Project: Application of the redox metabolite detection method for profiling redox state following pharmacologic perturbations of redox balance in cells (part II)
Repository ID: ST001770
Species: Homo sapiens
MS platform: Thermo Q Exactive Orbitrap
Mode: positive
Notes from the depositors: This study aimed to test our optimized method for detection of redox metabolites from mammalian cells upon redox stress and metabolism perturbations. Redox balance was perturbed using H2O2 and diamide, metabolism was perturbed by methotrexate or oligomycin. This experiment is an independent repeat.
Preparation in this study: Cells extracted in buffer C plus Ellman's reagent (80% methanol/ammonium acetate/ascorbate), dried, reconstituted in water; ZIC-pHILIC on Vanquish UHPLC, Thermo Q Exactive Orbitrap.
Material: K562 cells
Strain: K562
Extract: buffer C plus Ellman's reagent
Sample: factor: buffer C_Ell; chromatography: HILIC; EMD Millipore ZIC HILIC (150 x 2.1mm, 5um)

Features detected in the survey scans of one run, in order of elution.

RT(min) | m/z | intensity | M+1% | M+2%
14.43 | 714.975 | 1.1e5 | - | -
14.43 | 333.024 | 9.2e4 | - | -
14.43 | 828.086 | 7.7e4 | - | -
14.43 | 132.102 | 7.1e4 | - | -
14.43 | 237.080 | 6.8e4 | - | -
14.43 | 538.162 | 6.3e4 | - | -
14.43 | 313.075 | 6.2e4 | - | -
14.43 | 393.041 | 5.9e4 | - | -
14.43 | 507.135 | 5.7e4 | - | -
14.43 | 120.065 | 5.0e4 | - | -
14.47 | 252.162 | 2.0e5 | - | -
14.47 | 175.058 | 1.5e5 | - | -
14.47 | 828.254 | 1.2e5 | - | -
14.47 | 241.064 | 1.1e5 | - | -
14.47 | 610.183 | 9.7e4 | - | -
14.47 | 328.011 | 9.1e4 | - | -
14.47 | 317.047 | 9.0e4 | - | -
14.47 | 172.152 | 7.7e4 | - | -
14.47 | 537.165 | 7.7e4 | - | -
14.47 | 122.096 | 6.5e4 | - | -
14.47 | 265.179 | 5.8e4 | - | -
14.47 | 185.076 | 5.7e4 | - | -
14.47 | 125.036 | 5.6e4 | - | -
14.51 | 172.116 | 1.5e5 | - | -
14.51 | 779.517 | 1.4e5 | - | -
14.51 | 659.747 | 1.3e5 | - | -
14.51 | 266.966 | 1.0e5 | - | -
14.51 | 259.075 | 8.5e4 | - | -
14.51 | 205.086 | 8.0e4 | - | -
14.51 | 325.046 | 7.1e4 | - | -
14.51 | 148.060 | 6.4e4 | - | -
14.51 | 355.005 | 6.3e4 | - | -
14.51 | 276.074 | 6.3e4 | - | -
14.51 | 127.061 | 5.8e4 | - | -
14.54 | 168.147 | 6.1e4 | - | -
14.54 | 282.221 | 5.0e4 | - | -
14.58 | 237.196 | 1.0e5 | - | -
14.58 | 621.567 | 8.0e4 | - | -
14.58 | 827.920 | 6.4e4 | - | -
14.62 | 146.980 | 1.0e5 | - | -
14.62 | 659.978 | 7.7e4 | - | -
14.62 | 428.275 | 6.9e4 | - | -
14.62 | 212.105 | 5.3e4 | - | -
14.65 | 383.399 | 1.3e5 | - | -
14.65 | 828.422 | 8.1e4 | - | -
14.65 | 251.185 | 5.8e4 | - | -
14.69 | 234.185 | 1.3e5 | - | -
14.69 | 621.318 | 1.2e5 | - | -
14.69 | 226.180 | 1.2e5 | - | -
14.69 | 169.133 | 7.6e4 | - | -
14.69 | 238.180 | 6.3e4 | - | -
14.69 | 147.076 | 5.7e4 | - | -
14.69 | 621.692 | 5.3e4 | - | -
14.69 | 212.086 | 5.2e4 | - | -
14.73 | 322.992 | 8.8e4 | - | -
14.73 | 203.183 | 7.8e4 | - | -
14.73 | 177.957 | 7.7e4 | - | -
14.73 | 341.002 | 5.1e4 | - | -
14.76 | 251.000 | 1.3e5 | - | -
14.76 | 241.154 | 1.1e5 | - | -
14.76 | 710.505 | 5.5e4 | - | -
14.80 | 659.670 | 8.0e4 | - | -
14.80 | 521.064 | 7.7e4 | - | -
14.80 | 158.913 | 5.6e4 | - | -
14.84 | 944.702 | 7.7e4 | - | -
14.84 | 146.171 | 6.3e4 | - | -
14.87 | 714.475 | 7.8e4 | - | -
14.91 | 709.646 | 7.0e4 | - | -
14.91 | 362.984 | 5.6e4 | - | -
14.94 | 142.948 | 4.7e5 | - | -
14.94 | 208.169 | 1.1e5 | - | -
14.94 | 175.127 | 9.4e4 | - | -
14.94 | 193.143 | 5.0e4 | - | -
14.98 | 203.006 | 8.1e4 | - | -
14.98 | 154.086 | 6.1e4 | - | -
15.02 | 284.888 | 6.4e4 | - | -
15.02 | 201.972 | 5.5e4 | - | -
15.05 | 217.950 | 1.0e5 | - | -
15.05 | 250.188 | 5.3e4 | - | -
15.09 | 262.906 | 1.2e5 | - | -
15.09 | 244.190 | 8.4e4 | - | -
15.09 | 220.925 | 6.5e4 | - | -
15.09 | 212.105 | 5.3e4 | - | -
15.13 | 621.568 | 9.3e4 | - | -
15.13 | 239.932 | 6.3e4 | - | -
15.16 | 220.133 | 7.0e4 | - | -
15.20 | 944.582 | 6.2e4 | - | -
15.20 | 146.159 | 5.2e4 | - | -
15.24 | 218.984 | 1.2e5 | - | -
15.24 | 714.558 | 1.1e5 | - | -
15.24 | 412.940 | 5.7e4 | - | -
15.27 | 709.646 | 5.7e4 | - | -
15.31 | 621.693 | 7.1e4 | - | -
15.35 | 212.105 | 6.0e4 | - | -
15.35 | 146.159 | 5.1e4 | - | -
15.38 | 827.920 | 5.4e4 | 118 | -
15.42 | 146.171 | 6.2e4 | - | -
15.42 | 714.975 | 5.8e4 | - | -
15.46 | 155.106 | 7.1e4 | - | -
15.49 | 828.087 | 6.5e4 | - | -
15.49 | 146.159 | 6.4e4 | - | -
15.49 | 86.060 | 5.6e4 | - | -
15.53 | 714.808 | 6.4e4 | - | -
15.53 | 120.102 | 5.4e4 | - | -
15.60 | 430.000 | 3.2e5 | 17 | -
15.60 | 284.196 | 3.1e5 | 19 | -
15.60 | 139.123 | 6.7e4 | - | -
15.64 | 709.647 | 6.3e4 | - | -
15.64 | 176.923 | 5.7e4 | - | -
15.64 | 456.938 | 5.3e4 | - | -
15.71 | 163.133 | 1.8e5 | - | -
15.71 | 183.078 | 9.1e4 | - | -
15.71 | 177.039 | 8.0e4 | - | -
15.71 | 139.018 | 7.8e4 | - | -
15.71 | 120.055 | 6.5e4 | - | -
15.71 | 146.159 | 6.3e4 | - | -
15.71 | 180.086 | 5.4e4 | - | -
15.71 | 146.160 | 5.0e4 | - | -
15.75 | 163.075 | 7.0e4 | - | -
15.78 | 714.641 | 7.4e4 | - | -
15.78 | 367.004 | 6.9e4 | - | -
15.78 | 714.891 | 6.1e4 | - | -
15.82 | 313.175 | 9.4e4 | - | -
15.82 | 174.128 | 5.9e4 | - | -
15.86 | 132.077 | 1.3e5 | - | -
15.86 | 198.905 | 8.8e4 | - | -
15.89 | 367.181 | 1.0e5 | - | -
16.00 | 709.646 | 6.3e4 | - | -
16.04 | 828.254 | 6.0e4 | - | -
16.04 | 166.107 | 5.5e4 | - | -
16.08 | 238.898 | 6.6e4 | - | -
16.08 | 714.810 | 6.4e4 | - | -
16.08 | 621.192 | 5.5e4 | - | -
16.11 | 146.171 | 5.4e4 | - | -
16.15 | 714.559 | 5.2e4 | - | -
16.19 | 621.568 | 6.9e4 | - | -
16.26 | 141.091 | 5.5e4 | - | -
16.30 | 376.891 | 6.0e4 | - | -
16.33 | 212.105 | 5.1e4 | - | -
16.37 | 130.050 | 5.1e5 | - | -
16.37 | 119.089 | 1.7e5 | - | -
16.37 | 621.317 | 1.1e5 | - | -
16.37 | 710.504 | 5.0e4 | - | -
16.51 | 714.642 | 7.5e4 | - | -
16.55 | 621.192 | 5.8e4 | - | -
16.62 | 214.099 | 7.5e4 | - | -
16.70 | 96.957 | 5.4e4 | - | -
16.73 | 139.018 | 6.8e4 | - | -
16.81 | 158.096 | 8.3e4 | - | -
16.84 | 159.168 | 1.2e5 | - | -
16.84 | 621.568 | 8.5e4 | - | -
16.84 | 250.188 | 5.8e4 | - | -
16.92 | 197.017 | 7.4e4 | - | -
17.03 | 125.071 | 9.8e4 | - | -
17.06 | 709.790 | 9.7e4 | - | -
17.14 | 146.159 | 5.9e4 | - | -
17.17 | 169.122 | 5.5e4 | - | -
17.21 | 154.044 | 2.6e5 | - | -
17.21 | 240.142 | 1.1e5 | - | -
17.21 | 151.096 | 8.7e4 | - | -
17.21 | 179.990 | 5.4e4 | - | -
17.21 | 152.128 | 5.2e4 | - | -
17.24 | 152.047 | 7.6e5 | - | -
17.24 | 458.689 | 1.4e5 | - | -
17.24 | 198.001 | 9.6e4 | - | -
17.24 | 150.112 | 7.1e4 | - | -
17.28 | 340.267 | 2.0e5 | - | -
17.28 | 219.982 | 6.9e4 | - | -
17.28 | 212.105 | 6.1e4 | - | -
17.32 | 273.959 | 5.8e4 | - | -
17.39 | 212.104 | 5.4e4 | - | -
17.43 | 233.967 | 5.4e4 | - | -
17.50 | 191.164 | 1.2e5 | - | -
17.50 | 325.143 | 7.8e4 | - | -
17.50 | 459.190 | 7.3e4 | - | -
17.50 | 274.944 | 6.8e4 | - | -
17.50 | 143.107 | 5.4e4 | - | -
17.50 | 710.362 | 5.0e4 | - | -
17.57 | 297.959 | 6.0e4 | - | -
17.61 | 709.933 | 1.5e5 | - | -
17.65 | 212.084 | 6.6e4 | - | -
17.72 | 146.159 | 5.4e4 | - | -
17.76 | 621.317 | 7.2e4 | - | -
17.83 | 710.219 | 8.6e4 | - | -
17.83 | 621.442 | 6.0e4 | - | -
17.87 | 296.925 | 1.2e5 | - | -
17.90 | 374.903 | 5.1e4 | - | -
17.94 | 124.087 | 5.6e5 | - | -
17.94 | 159.117 | 1.1e5 | - | -
17.97 | 467.694 | 5.3e4 | - | -
18.01 | 143.039 | 2.4e5 | - | -
18.01 | 119.085 | 1.3e5 | - | -
18.01 | 212.084 | 5.8e4 | - | -
18.01 | 120.023 | 5.6e4 | - | -
18.01 | 146.171 | 5.2e4 | - | -
18.01 | 212.086 | 5.0e4 | - | -
18.08 | 260.880 | 6.2e4 | - | -
18.16 | 139.018 | 5.9e4 | - | -
18.19 | 128.953 | 1.1e6 | - | -
18.19 | 166.107 | 5.7e4 | - | -
